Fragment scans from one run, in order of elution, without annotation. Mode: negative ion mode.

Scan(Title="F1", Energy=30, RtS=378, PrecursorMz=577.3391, masses=np.array([225.008, 164.986, 299.045, 277.218, 152.986, 206.997, 243.018, 148.991, 125.024, 182.997, 122.975, 577.339, 134.976]), heights=np.array([999, 257, 225, 127, 122, 120, 93, 81, 73, 57, 47, 46, 36]))

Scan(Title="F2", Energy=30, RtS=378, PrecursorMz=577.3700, masses=np.array([225.008, 164.986, 299.045, 277.217, 152.986, 206.997, 243.018, 148.991, 125.024, 182.997, 577.369, 134.975, 122.975]), heights=np.array([999, 232, 220, 128, 124, 111, 94, 78, 63, 60, 57, 42, 38]))

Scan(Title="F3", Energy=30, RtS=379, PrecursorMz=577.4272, masses=np.array([225.008, 164.986, 299.044, 152.986, 277.218, 206.997, 243.018, 125.024, 148.991, 182.997, 122.976, 134.975]), heights=np.array([999, 251, 225, 129, 128, 105, 102, 83, 78, 55, 38, 33]))

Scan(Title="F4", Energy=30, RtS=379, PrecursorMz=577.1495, masses=np.array([225.007, 164.986, 299.045, 277.218, 152.986, 206.997, 243.018, 148.991, 125.024, 182.997, 134.975, 122.975]), heights=np.array([999, 258, 237, 129, 121, 109, 103, 79, 78, 49, 43, 36]))

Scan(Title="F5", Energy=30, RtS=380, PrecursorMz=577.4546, masses=np.array([225.008, 164.986, 299.045, 152.986, 277.218, 206.997, 243.018, 148.991, 125.024, 182.997, 134.976, 122.976]), heights=np.array([999, 268, 206, 140, 119, 115, 96, 94, 79, 55, 43, 42]))

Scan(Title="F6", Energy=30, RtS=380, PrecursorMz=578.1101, masses=np.array([225.008, 226.011, 164.986, 299.044, 152.986, 278.221, 148.991, 243.018, 300.047, 206.997, 125.024, 277.217, 165.988, 182.997]), heights=np.array([999, 362, 287, 182, 123, 112, 106, 105, 101, 95, 63, 63, 55, 50]))

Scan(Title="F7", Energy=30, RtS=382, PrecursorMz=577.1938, masses=np.array([225.008, 164.986, 299.044, 277.217, 152.986, 206.997, 243.018, 125.024, 148.991, 182.997, 122.976, 134.976]), heights=np.array([999, 254, 212, 132, 124, 112, 94, 80, 79, 61, 46, 39]))

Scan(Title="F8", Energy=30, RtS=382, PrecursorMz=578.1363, masses=np.array([225.008, 226.011, 164.986, 299.045, 578.136, 152.986, 278.221, 243.018, 206.997, 300.048, 148.992, 165.989, 277.217, 125.024]), heights=np.array([999, 317, 270, 202, 150, 143, 109, 107, 105, 104, 75, 72, 62, 59]))

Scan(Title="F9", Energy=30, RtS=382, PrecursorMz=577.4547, masses=np.array([225.008, 164.986, 299.044, 152.986, 277.218, 206.997, 243.018, 148.991, 125.024, 182.997, 122.975, 134.975]), heights=np.array([999, 265, 210, 130, 125, 109, 101, 91, 73, 58, 43, 40]))

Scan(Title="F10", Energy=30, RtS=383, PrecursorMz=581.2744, masses=np.array([581.273, 227.004, 229.009, 228.007, 452.964, 154.980, 165.156]), heights=np.array([999, 66, 60, 45, 30, 27, 12]))

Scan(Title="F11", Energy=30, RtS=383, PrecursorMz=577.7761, masses=np.array([225.008, 164.986, 226.011, 299.044, 152.986, 243.018, 278.222, 206.997, 300.048, 148.991, 125.024, 277.217, 122.976, 165.990]), heights=np.array([999, 263, 229, 206, 122, 112, 102, 95, 80, 76, 71, 70, 53, 45]))

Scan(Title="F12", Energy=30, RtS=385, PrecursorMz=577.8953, masses=np.array([225.008, 226.011, 164.986, 299.045, 278.222, 152.986, 300.048, 206.997, 125.024, 243.018, 148.991, 277.217, 122.976]), heights=np.array([999, 351, 293, 217, 132, 125, 111, 100, 78, 75, 64, 63, 53]))

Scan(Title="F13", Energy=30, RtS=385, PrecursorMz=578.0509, masses=np.array([225.007, 226.011, 164.986, 299.044, 152.986, 278.221, 300.048, 206.997, 148.991, 125.024, 165.988, 243.019, 277.218, 122.975]), heights=np.array([999, 337, 300, 185, 123, 111, 103, 101, 71, 64, 63, 62, 58, 57]))

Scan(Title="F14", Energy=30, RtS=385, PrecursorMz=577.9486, masses=np.array([225.007, 226.010, 164.986, 299.045, 152.986, 206.997, 300.048, 125.024, 278.220, 243.018, 148.992, 165.989]), heights=np.array([999, 326, 260, 200, 154, 123, 102, 89, 89, 72, 69, 58]))

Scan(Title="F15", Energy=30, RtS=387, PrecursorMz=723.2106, masses=np.array([399.142, 398.142, 723.211, 397.135, 277.217, 278.222, 417.151, 416.149, 415.148, 235.082, 279.223, 179.056, 614.208, 687.228]), heights=np.array([999, 798, 766, 633, 486, 471, 319, 282, 222, 188, 153, 118, 96, 82]))

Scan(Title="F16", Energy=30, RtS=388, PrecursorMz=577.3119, masses=np.array([225.008, 164.986, 299.044, 206.997, 152.986, 277.217, 148.991, 125.024, 134.975, 243.018, 122.975]), heights=np.array([999, 278, 244, 115, 114, 104, 91, 76, 55, 53, 42]))

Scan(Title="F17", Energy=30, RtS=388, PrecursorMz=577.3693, masses=np.array([225.007, 164.986, 299.044, 152.986, 277.218, 206.997, 148.991, 125.024, 134.976, 243.018, 122.975]), heights=np.array([999, 278, 240, 124, 108, 102, 94, 75, 53, 52, 48]))

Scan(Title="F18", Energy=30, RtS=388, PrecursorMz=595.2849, masses=np.array([152.996, 595.283, 277.218, 527.286, 278.222, 317.057, 279.228, 155.001, 242.013, 241.014, 154.000, 243.017, 316.054, 283.985]), heights=np.array([999, 951, 935, 468, 459, 325, 282, 248, 227, 187, 187, 173, 126, 85]))

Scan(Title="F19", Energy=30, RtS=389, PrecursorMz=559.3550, masses=np.array([277.218, 253.093]), heights=np.array([999, 107]))

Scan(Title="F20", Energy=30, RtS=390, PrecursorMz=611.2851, masses=np.array([553.269]), heights=np.array([999]))

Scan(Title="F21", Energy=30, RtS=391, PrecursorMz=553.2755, masses=np.array([553.271, 225.008, 299.044, 164.986, 277.217, 148.991, 278.223, 206.997, 253.219, 125.023, 152.986, 150.969, 414.262]), heights=np.array([999, 207, 74, 47, 29, 28, 24, 21, 20, 20, 17, 9, 7]))

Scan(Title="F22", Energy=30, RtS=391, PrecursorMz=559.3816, masses=np.array([277.218, 253.093]), heights=np.array([999, 108]))

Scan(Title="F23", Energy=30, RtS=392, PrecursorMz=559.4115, masses=np.array([277.218, 253.093]), heights=np.array([999, 109]))

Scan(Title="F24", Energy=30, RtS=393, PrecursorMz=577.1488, masses=np.array([225.008, 164.986, 299.045, 206.997, 277.217, 152.986, 148.991, 125.024, 134.976, 122.975]), heights=np.array([999, 263, 245, 118, 114, 103, 80, 66, 54, 38]))

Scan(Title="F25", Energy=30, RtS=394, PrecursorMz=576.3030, masses=np.array([379.290]), heights=np.array([999]))

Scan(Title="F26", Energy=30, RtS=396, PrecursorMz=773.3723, masses=np.array([166.148]), heights=np.array([999]))

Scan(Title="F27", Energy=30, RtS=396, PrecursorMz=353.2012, masses=np.array([353.203, 122.975]), heights=np.array([999, 137]))

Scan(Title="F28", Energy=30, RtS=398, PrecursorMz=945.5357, masses=np.array([431.222, 152.996]), heights=np.array([999, 268]))

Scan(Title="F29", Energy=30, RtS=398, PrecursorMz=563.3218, masses=np.array([278.220, 277.218, 279.223, 503.300]), heights=np.array([999, 390, 130, 64]))

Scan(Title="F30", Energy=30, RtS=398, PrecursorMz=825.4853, masses=np.array([311.169]), heights=np.array([999]))

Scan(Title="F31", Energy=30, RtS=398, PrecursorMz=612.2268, masses=np.array([307.013, 612.229, 171.950, 510.790]), heights=np.array([999, 301, 248, 161]))

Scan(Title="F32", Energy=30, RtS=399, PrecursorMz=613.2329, masses=np.array([116.929, 100.933, 435.186, 387.165]), heights=np.array([999, 747, 627, 430]))

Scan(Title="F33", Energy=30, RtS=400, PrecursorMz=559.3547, masses=np.array([277.218, 253.093]), heights=np.array([999, 112]))

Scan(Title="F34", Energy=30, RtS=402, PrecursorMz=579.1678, masses=np.array([225.008, 164.986, 299.045, 279.234, 152.986, 206.997, 243.019, 125.024, 148.991, 579.167, 182.996, 122.976, 134.976]), heights=np.array([999, 236, 200, 151, 113, 112, 99, 81, 71, 70, 55, 43, 40]))

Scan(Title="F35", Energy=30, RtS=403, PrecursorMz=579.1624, masses=np.array([225.008, 164.986, 299.045, 579.166, 279.234, 206.997, 152.986, 243.019, 148.991, 182.996, 125.024, 134.976]), heights=np.array([999, 286, 244, 162, 159, 116, 112, 77, 75, 59, 58, 42]))

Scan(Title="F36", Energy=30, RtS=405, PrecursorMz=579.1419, masses=np.array([225.008, 164.986, 299.045, 279.234, 152.986, 206.997, 243.018, 125.024, 148.991, 182.998]), heights=np.array([999, 236, 230, 172, 113, 107, 87, 68, 57, 40]))

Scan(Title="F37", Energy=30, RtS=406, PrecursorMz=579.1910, masses=np.array([225.008, 164.986, 299.045, 279.233, 206.997, 152.986, 243.019, 148.991, 125.024, 579.185, 182.996]), heights=np.array([999, 263, 233, 132, 126, 120, 98, 71, 57, 39, 38]))

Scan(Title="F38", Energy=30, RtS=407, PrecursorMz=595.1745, masses=np.array([152.996, 279.233, 241.012, 315.049, 223.002, 333.059, 171.006]), heights=np.array([999, 931, 372, 356, 159, 36, 31]))

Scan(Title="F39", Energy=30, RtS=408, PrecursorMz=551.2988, masses=np.array([152.994]), heights=np.array([999]))

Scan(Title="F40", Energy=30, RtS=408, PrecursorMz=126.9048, masses=np.array([126.905]), heights=np.array([999]))

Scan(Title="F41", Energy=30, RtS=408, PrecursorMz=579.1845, masses=np.array([225.008, 299.045, 164.986, 279.233, 152.986, 206.997, 243.019, 148.991, 125.024, 122.975, 182.997]), heights=np.array([999, 269, 261, 149, 111, 101, 74, 62, 58, 53, 42]))

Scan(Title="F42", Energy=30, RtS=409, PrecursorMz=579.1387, masses=np.array([225.007, 299.044, 164.986, 279.233, 152.986, 206.997, 148.991, 243.018, 125.024, 134.975]), heights=np.array([999, 274, 252, 127, 117, 101, 84, 78, 77, 51]))

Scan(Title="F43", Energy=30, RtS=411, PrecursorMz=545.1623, masses=np.array([164.905, 178.884, 193.907, 194.917, 178.921, 477.283, 250.943, 167.013, 527.150, 110.985, 545.161, 150.979, 279.221, 266.935]), heights=np.array([999, 799, 758, 624, 541, 476, 439, 281, 276, 260, 247, 238, 211, 207]))

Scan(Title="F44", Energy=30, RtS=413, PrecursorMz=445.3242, masses=np.array([277.218, 185.022]), heights=np.array([999, 36]))

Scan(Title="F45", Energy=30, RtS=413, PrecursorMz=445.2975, masses=np.array([277.218, 185.022]), heights=np.array([999, 34]))

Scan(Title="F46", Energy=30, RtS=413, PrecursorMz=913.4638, masses=np.array([445.237, 277.217, 913.464, 481.258]), heights=np.array([999, 643, 428, 71]))

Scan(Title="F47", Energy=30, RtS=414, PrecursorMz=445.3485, masses=np.array([277.218, 185.022]), heights=np.array([999, 33]))

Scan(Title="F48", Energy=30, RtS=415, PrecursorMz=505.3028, masses=np.array([255.233, 113.024, 280.238, 505.302, 277.217, 249.061, 279.234, 205.074, 267.076, 175.021, 152.995]), heights=np.array([999, 175, 165, 145, 138, 119, 99, 49, 48, 39, 35]))

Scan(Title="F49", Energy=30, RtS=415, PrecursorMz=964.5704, masses=np.array([445.237, 277.218, 481.260, 482.264, 245.045, 185.023]), heights=np.array([999, 448, 173, 156, 39, 34]))

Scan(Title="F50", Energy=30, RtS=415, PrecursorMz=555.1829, masses=np.array([225.008, 164.986, 299.044, 255.233, 152.986, 206.997, 243.018, 125.024, 148.991, 555.175, 122.976, 182.997, 134.975]), heights=np.array([999, 254, 213, 112, 107, 104, 96, 79, 77, 47, 39, 39, 36]))

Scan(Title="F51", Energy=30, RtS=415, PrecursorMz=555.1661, masses=np.array([225.008, 555.164, 164.986, 299.044, 255.233, 206.997, 152.986, 243.019, 148.991, 125.024, 182.997, 134.975, 122.975]), heights=np.array([999, 258, 239, 230, 161, 120, 117, 94, 79, 72, 58, 49, 46]))

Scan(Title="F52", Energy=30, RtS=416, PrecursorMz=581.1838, masses=np.array([277.217, 445.235, 236.929, 581.177, 206.916, 164.904, 116.927, 180.900, 292.954, 310.965, 171.006, 100.932, 252.919, 267.943]), heights=np.array([999, 273, 229, 172, 138, 137, 130, 119, 113, 100, 99, 80, 78, 69]))

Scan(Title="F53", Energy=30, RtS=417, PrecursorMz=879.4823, masses=np.array([433.237, 152.996, 445.238, 277.217]), heights=np.array([999, 365, 224, 108]))

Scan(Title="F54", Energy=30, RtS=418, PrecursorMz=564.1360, masses=np.array([279.233, 193.908, 504.311, 528.160]), heights=np.array([999, 87, 51, 36]))

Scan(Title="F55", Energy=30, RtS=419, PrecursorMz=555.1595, masses=np.array([225.008, 164.986, 299.045, 255.233, 152.986, 206.997, 243.018, 148.991, 125.024, 182.996, 122.975]), heights=np.array([999, 239, 217, 139, 124, 113, 109, 83, 67, 63, 49]))

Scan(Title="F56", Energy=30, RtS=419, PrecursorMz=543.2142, masses=np.array([277.217, 185.022, 445.240, 192.921]), heights=np.array([999, 61, 55, 32]))

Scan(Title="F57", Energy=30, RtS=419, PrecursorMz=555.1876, masses=np.array([225.007, 164.986, 299.045, 255.233, 152.986, 206.997, 243.018, 148.991, 125.024, 134.976, 182.997, 122.975]), heights=np.array([999, 276, 211, 154, 119, 107, 103, 76, 65, 45, 44, 42]))

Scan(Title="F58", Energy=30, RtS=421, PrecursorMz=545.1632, masses=np.array([164.905, 193.907, 194.915, 178.884, 178.922, 545.167, 250.942, 110.985, 509.140, 210.911, 527.154, 266.938, 167.012, 163.896]), heights=np.array([999, 848, 572, 393, 219, 215, 210, 204, 173, 168, 166, 162, 159, 142]))

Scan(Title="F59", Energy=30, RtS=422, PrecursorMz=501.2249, masses=np.array([152.996]), heights=np.array([999]))

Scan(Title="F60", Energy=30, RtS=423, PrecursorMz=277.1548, masses=np.array([100.371]), heights=np.array([999]))

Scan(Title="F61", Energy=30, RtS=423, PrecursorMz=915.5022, masses=np.array([481.259, 253.219, 245.043]), heights=np.array([999, 111, 58]))

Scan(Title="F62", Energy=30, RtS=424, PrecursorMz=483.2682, masses=np.array([255.233, 152.996, 245.042, 247.048, 154.999]), heights=np.array([999, 135, 81, 52, 33]))

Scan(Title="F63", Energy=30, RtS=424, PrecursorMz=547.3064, masses=np.array([379.286, 347.258]), heights=np.array([999, 105]))

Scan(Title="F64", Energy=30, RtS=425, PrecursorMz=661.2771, masses=np.array([152.996, 171.006, 661.281, 433.236, 227.034]), heights=np.array([999, 677, 280, 220, 103]))

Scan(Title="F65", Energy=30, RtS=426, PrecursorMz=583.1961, masses=np.array([583.198, 227.004, 225.007, 236.927, 152.995, 281.247, 205.909, 100.933, 492.161, 164.906, 154.981]), heights=np.array([999, 989, 985, 958, 521, 483, 384, 364, 294, 239, 212]))

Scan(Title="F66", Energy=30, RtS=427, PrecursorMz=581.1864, masses=np.array([225.008, 299.044, 164.986, 281.249, 152.986, 206.997, 243.018, 581.181, 148.991, 125.024, 122.975, 182.997]), heights=np.array([999, 223, 211, 117, 112, 94, 93, 64, 62, 62, 55, 53]))

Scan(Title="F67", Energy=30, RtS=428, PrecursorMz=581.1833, masses=np.array([225.008, 299.044, 164.986, 281.249, 152.986, 243.019, 581.183, 148.992, 206.998, 182.997, 125.025]), heights=np.array([999, 258, 250, 165, 128, 128, 95, 84, 80, 59, 48]))

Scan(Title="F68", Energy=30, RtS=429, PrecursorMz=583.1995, masses=np.array([225.006, 227.005, 583.195, 226.013, 301.041, 166.984, 152.996, 281.251, 475.157, 184.991, 152.987, 124.974, 300.049, 236.925]), heights=np.array([999, 980, 672, 477, 455, 425, 384, 321, 283, 276, 243, 239, 223, 222]))

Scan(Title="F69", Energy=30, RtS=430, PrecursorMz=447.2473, masses=np.array([279.233, 167.012, 278.221]), heights=np.array([999, 62, 62]))

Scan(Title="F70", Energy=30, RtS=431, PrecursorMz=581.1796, masses=np.array([225.008, 164.986, 299.045, 281.248, 206.998, 152.986, 581.180, 125.024, 243.019, 148.991, 182.997, 122.975]), heights=np.array([999, 247, 217, 140, 110, 94, 87, 73, 71, 61, 53, 44]))

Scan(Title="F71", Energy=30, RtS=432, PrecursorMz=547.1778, masses=np.array([379.286, 347.260]), heights=np.array([999, 75]))

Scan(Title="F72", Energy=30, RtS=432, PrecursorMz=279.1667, masses=np.array([144.282]), heights=np.array([999]))

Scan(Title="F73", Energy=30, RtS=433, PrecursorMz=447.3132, masses=np.array([279.233]), heights=np.array([999]))

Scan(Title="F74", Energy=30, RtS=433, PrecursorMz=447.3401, masses=np.array([279.233]), heights=np.array([999]))

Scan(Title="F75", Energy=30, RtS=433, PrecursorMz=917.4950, masses=np.array([447.253, 279.233, 917.495, 483.270, 185.022]), heights=np.array([999, 702, 629, 42, 32]))

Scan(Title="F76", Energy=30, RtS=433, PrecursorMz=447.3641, masses=np.array([279.233]), heights=np.array([999]))

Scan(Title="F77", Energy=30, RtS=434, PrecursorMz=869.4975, masses=np.array([447.253, 279.234, 421.237, 185.023, 253.218]), heights=np.array([999, 676, 556, 500, 262]))

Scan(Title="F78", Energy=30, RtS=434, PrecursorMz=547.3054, masses=np.array([379.286, 164.905, 178.884, 193.908, 194.916, 347.259, 178.922, 167.012, 210.910, 250.943, 267.945, 110.984, 279.233, 266.937]), heights=np.array([999, 123, 117, 106, 77, 64, 46, 46, 40, 37, 34, 34, 34, 32]))

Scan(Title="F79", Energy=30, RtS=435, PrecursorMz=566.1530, masses=np.array([193.908, 530.175, 249.933, 177.912, 441.152, 235.918, 164.903, 250.942, 194.915, 281.242, 279.234, 436.195, 163.896, 456.131]), heights=np.array([999, 509, 292, 268, 160, 113, 111, 109, 94, 67, 65, 63, 62, 59]))

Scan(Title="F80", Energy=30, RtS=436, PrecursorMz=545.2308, masses=np.array([279.233, 447.254, 185.022]), heights=np.array([999, 53, 38]))

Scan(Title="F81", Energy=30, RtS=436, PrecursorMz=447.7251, masses=np.array([280.237, 279.234, 185.022]), heights=np.array([999, 881, 32]))

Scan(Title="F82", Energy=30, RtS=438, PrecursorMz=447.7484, masses=np.array([280.237, 279.233]), heights=np.array([999, 398]))

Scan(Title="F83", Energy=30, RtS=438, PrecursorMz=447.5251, masses=np.array([279.234]), heights=np.array([999]))

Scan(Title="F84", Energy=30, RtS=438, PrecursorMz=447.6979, masses=np.array([279.233, 280.237]), heights=np.array([999, 409]))

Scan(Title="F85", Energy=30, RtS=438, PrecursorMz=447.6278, masses=np.array([279.233]), heights=np.array([999]))

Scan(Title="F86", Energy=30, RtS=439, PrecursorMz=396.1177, masses=np.array([118.899, 103.912, 119.907, 135.903, 360.141]), heights=np.array([999, 387, 343, 310, 178]))

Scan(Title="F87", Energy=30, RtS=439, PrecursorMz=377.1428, masses=np.array([116.928, 100.933]), heights=np.array([999, 274]))

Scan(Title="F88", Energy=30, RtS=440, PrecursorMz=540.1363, masses=np.array([193.908, 504.158, 255.234, 267.946, 249.934, 163.897, 235.919, 194.915, 177.913, 250.943, 219.923, 260.063]), heights=np.array([999, 595, 469, 310, 279, 200, 191, 146, 129, 129, 107, 86]))

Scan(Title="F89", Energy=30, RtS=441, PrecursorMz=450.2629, masses=np.array([280.237, 282.243, 281.238, 279.234, 421.236, 447.245, 367.382]), heights=np.array([999, 903, 486, 207, 73, 60, 45]))

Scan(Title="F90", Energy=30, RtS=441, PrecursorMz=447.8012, masses=np.array([280.237, 279.233]), heights=np.array([999, 254]))

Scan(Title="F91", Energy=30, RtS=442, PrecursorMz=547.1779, masses=np.array([379.286, 193.908, 164.905, 194.915, 178.884, 547.178, 178.921, 167.011, 210.910, 249.934, 529.168, 250.942, 266.938, 279.233]), heights=np.array([999, 460, 402, 354, 269, 223, 161, 145, 121, 119, 103, 101, 95, 86]))

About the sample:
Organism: Ipomoea batatas
MS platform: Shimadzu LCMS-9030
Study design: Leaf metabolite profiles of four sweet potato cultivars grown in a randomized block trial in South Africa were compared by untargeted LC-MS. The aim was to find biochemical differences between cultivars.
Preparation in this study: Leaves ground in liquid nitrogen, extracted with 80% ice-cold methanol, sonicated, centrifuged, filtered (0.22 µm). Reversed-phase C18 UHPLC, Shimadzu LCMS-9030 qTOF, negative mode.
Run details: method: reversed-phase C18, negative mode, Shimadzu LCMS-9030 qTOF; strain: Atacama; extract: 80% methanol; material: leaves
Project: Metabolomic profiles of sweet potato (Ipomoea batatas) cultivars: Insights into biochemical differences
